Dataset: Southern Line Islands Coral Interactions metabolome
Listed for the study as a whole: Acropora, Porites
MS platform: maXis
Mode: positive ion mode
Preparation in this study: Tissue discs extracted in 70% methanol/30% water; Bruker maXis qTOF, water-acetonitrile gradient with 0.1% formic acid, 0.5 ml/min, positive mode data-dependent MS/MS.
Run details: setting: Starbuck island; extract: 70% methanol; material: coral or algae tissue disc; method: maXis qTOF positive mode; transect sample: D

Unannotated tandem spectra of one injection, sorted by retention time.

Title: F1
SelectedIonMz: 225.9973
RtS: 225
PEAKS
Masse 96.937, Int. 31
Masse 101.955, Int. 36
Masse 103.054, Int. 34
Masse 110.007, Int. 35
Masse 118.972, Int. 40
Masse 122.964, Int. 37
Masse 126.967, Int. 34
Masse 129.970, Int. 30
Masse 138.964, Int. 100
Masse 139.043, Int. 19
Masse 139.962, Int. 27
Masse 144.919, Int. 14
Masse 150.090, Int. 32
Masse 152.012, Int. 28
Masse 156.971, Int. 98
Masse 158.989, Int. 42
Masse 162.936, Int. 33
Masse 166.955, Int. 71
Masse 174.985, Int. 29
Masse 181.074, Int. 10
Masse 184.969, Int. 71
Masse 196.916, Int. 21

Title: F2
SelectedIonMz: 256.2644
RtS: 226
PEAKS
Masse 105.960, Int. 39
Masse 107.084, Int. 41
Masse 128.028, Int. 42
Masse 130.072, Int. 46
Masse 138.096, Int. 42
Masse 145.954, Int. 35
Masse 158.971, Int. 43
Masse 167.925, Int. 46
Masse 180.975, Int. 58
Masse 184.116, Int. 54
Masse 194.964, Int. 69
Masse 197.124, Int. 35
Masse 199.914, Int. 38
Masse 204.903, Int. 49
Masse 206.954, Int. 61
Masse 210.098, Int. 40
Masse 216.942, Int. 41
Masse 218.935, Int. 42
Masse 234.962, Int. 36
Masse 235.934, Int. 41
Masse 236.942, Int. 100
Masse 252.971, Int. 38

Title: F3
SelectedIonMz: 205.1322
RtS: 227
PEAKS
Masse 98.962, Int. 46
Masse 100.938, Int. 41
Masse 106.964, Int. 33
Masse 120.927, Int. 34
Masse 120.951, Int. 100
Masse 121.102, Int. 9
Masse 132.996, Int. 44
Masse 137.001, Int. 22
Masse 138.958, Int. 45
Masse 139.003, Int. 40
Masse 139.955, Int. 24
Masse 147.033, Int. 34
Masse 149.106, Int. 26
Masse 152.140, Int. 23
Masse 154.969, Int. 48
Masse 156.938, Int. 37
Masse 156.973, Int. 39
Masse 176.056, Int. 41
Masse 186.786, Int. 5

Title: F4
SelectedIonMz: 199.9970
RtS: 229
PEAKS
Masse 101.950, Int. 31
Masse 104.989, Int. 12
Masse 106.993, Int. 29
Masse 114.955, Int. 28
Masse 116.931, Int. 30
Masse 116.975, Int. 31
Masse 120.952, Int. 34
Masse 122.948, Int. 70
Masse 126.954, Int. 39
Masse 138.958, Int. 72
Masse 139.953, Int. 28
Masse 140.950, Int. 35
Masse 140.970, Int. 42
Masse 142.819, Int. 32
Masse 156.964, Int. 100
Masse 163.900, Int. 29
Masse 174.972, Int. 81
Masse 175.979, Int. 20
Masse 176.976, Int. 35
Masse 184.111, Int. 31
Masse 192.979, Int. 37
Masse 198.128, Int. 22

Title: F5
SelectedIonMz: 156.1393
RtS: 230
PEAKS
Masse 45.990, Int. 17
Masse 88.955, Int. 100
Masse 98.958, Int. 38
Masse 106.991, Int. 39
Masse 115.056, Int. 38
Masse 115.969, Int. 39
Masse 116.960, Int. 50
Masse 132.032, Int. 47
Masse 134.942, Int. 44
Masse 135.094, Int. 10
Masse 143.072, Int. 28

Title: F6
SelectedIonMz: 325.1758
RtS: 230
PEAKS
Masse 120.086, Int. 31
Masse 135.057, Int. 52
Masse 143.064, Int. 34
Masse 160.075, Int. 100
Masse 166.092, Int. 38
Masse 190.950, Int. 40
Masse 210.018, Int. 36
Masse 211.921, Int. 50
Masse 212.918, Int. 26
Masse 227.066, Int. 45
Masse 230.112, Int. 49
Masse 240.044, Int. 39
Masse 243.927, Int. 41
Masse 248.885, Int. 43
Masse 254.878, Int. 33
Masse 259.105, Int. 25
Masse 263.995, Int. 51
Masse 267.922, Int. 31
Masse 281.126, Int. 35
Masse 292.822, Int. 29
Masse 309.150, Int. 25
Masse 314.877, Int. 48

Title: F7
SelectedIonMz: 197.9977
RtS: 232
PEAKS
Masse 71.022, Int. 30
Masse 91.075, Int. 27
Masse 96.937, Int. 36
Masse 106.991, Int. 36
Masse 116.974, Int. 26
Masse 119.966, Int. 19
Masse 120.952, Int. 32
Masse 122.950, Int. 29
Masse 134.946, Int. 22
Masse 138.954, Int. 95
Masse 139.955, Int. 27
Masse 140.959, Int. 68
Masse 141.957, Int. 29
Masse 145.052, Int. 20
Masse 145.902, Int. 24
Masse 146.969, Int. 37
Masse 152.964, Int. 27
Masse 156.961, Int. 58
Masse 157.071, Int. 31
Masse 157.975, Int. 22
Masse 158.965, Int. 30
Masse 174.971, Int. 100

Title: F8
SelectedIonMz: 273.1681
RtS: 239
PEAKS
Masse 109.029, Int. 38
Masse 109.102, Int. 23
Masse 122.066, Int. 35
Masse 132.089, Int. 30
Masse 136.923, Int. 24
Masse 137.055, Int. 26
Masse 171.104, Int. 23
Masse 184.110, Int. 100
Masse 185.120, Int. 73
Masse 186.127, Int. 26
Masse 187.097, Int. 25
Masse 198.932, Int. 42
Masse 200.109, Int. 29
Masse 217.062, Int. 23
Masse 227.174, Int. 24
Masse 228.899, Int. 28
Masse 232.861, Int. 23
Masse 234.951, Int. 40
Masse 240.930, Int. 26
Masse 256.168, Int. 28
Masse 257.169, Int. 49
Masse 273.168, Int. 25

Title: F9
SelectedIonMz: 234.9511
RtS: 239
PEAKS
Masse 96.931, Int. 45
Masse 117.067, Int. 40
Masse 120.952, Int. 43
Masse 125.051, Int. 59
Masse 139.889, Int. 37
Masse 140.922, Int. 39
Masse 150.967, Int. 43
Masse 151.016, Int. 55
Masse 151.964, Int. 38
Masse 152.932, Int. 53
Masse 162.076, Int. 41
Masse 168.923, Int. 51
Masse 170.960, Int. 56
Masse 172.946, Int. 44
Masse 182.992, Int. 63
Masse 198.930, Int. 100
Masse 199.922, Int. 61
Masse 203.925, Int. 57
Masse 204.918, Int. 38
Masse 211.046, Int. 39
Masse 233.010, Int. 40
Masse 234.955, Int. 46

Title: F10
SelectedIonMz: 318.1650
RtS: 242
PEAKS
Masse 119.085, Int. 18
Masse 131.087, Int. 23
Masse 136.074, Int. 20
Masse 174.091, Int. 18
Masse 178.118, Int. 16
Masse 180.951, Int. 19
Masse 192.888, Int. 22
Masse 205.080, Int. 17
Masse 205.129, Int. 100
Masse 216.189, Int. 17
Masse 216.907, Int. 22
Masse 245.864, Int. 15
Masse 250.016, Int. 17
Masse 253.164, Int. 15
Masse 255.908, Int. 20
Masse 257.135, Int. 21
Masse 272.930, Int. 19
Masse 296.909, Int. 18
Masse 311.088, Int. 18
Masse 316.201, Int. 17
Masse 316.243, Int. 23
Masse 318.163, Int. 22

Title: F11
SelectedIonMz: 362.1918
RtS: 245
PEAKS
Masse 133.081, Int. 32
Masse 166.091, Int. 40
Masse 183.143, Int. 33
Masse 196.127, Int. 32
Masse 198.044, Int. 36
Masse 205.129, Int. 59
Masse 218.075, Int. 33
Masse 218.122, Int. 45
Masse 233.225, Int. 38
Masse 240.112, Int. 33
Masse 283.146, Int. 32
Masse 288.884, Int. 30
Masse 294.899, Int. 37
Masse 300.904, Int. 38
Masse 305.162, Int. 32
Masse 314.958, Int. 36
Masse 318.905, Int. 33
Masse 320.895, Int. 49
Masse 328.235, Int. 34
Masse 330.174, Int. 32
Masse 342.928, Int. 40
Masse 362.189, Int. 100

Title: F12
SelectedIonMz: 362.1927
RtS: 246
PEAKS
Masse 127.037, Int. 13
Masse 156.139, Int. 21
Masse 166.081, Int. 13
Masse 174.068, Int. 14
Masse 177.119, Int. 14
Masse 182.054, Int. 11
Masse 203.144, Int. 13
Masse 205.128, Int. 13
Masse 251.129, Int. 12
Masse 272.874, Int. 11
Masse 280.025, Int. 12
Masse 283.143, Int. 22
Masse 284.147, Int. 14
Masse 290.893, Int. 12
Masse 296.950, Int. 16
Masse 302.349, Int. 14
Masse 328.220, Int. 12
Masse 329.881, Int. 12
Masse 337.667, Int. 14
Masse 343.205, Int. 11
Masse 359.689, Int. 12
Masse 362.191, Int. 100
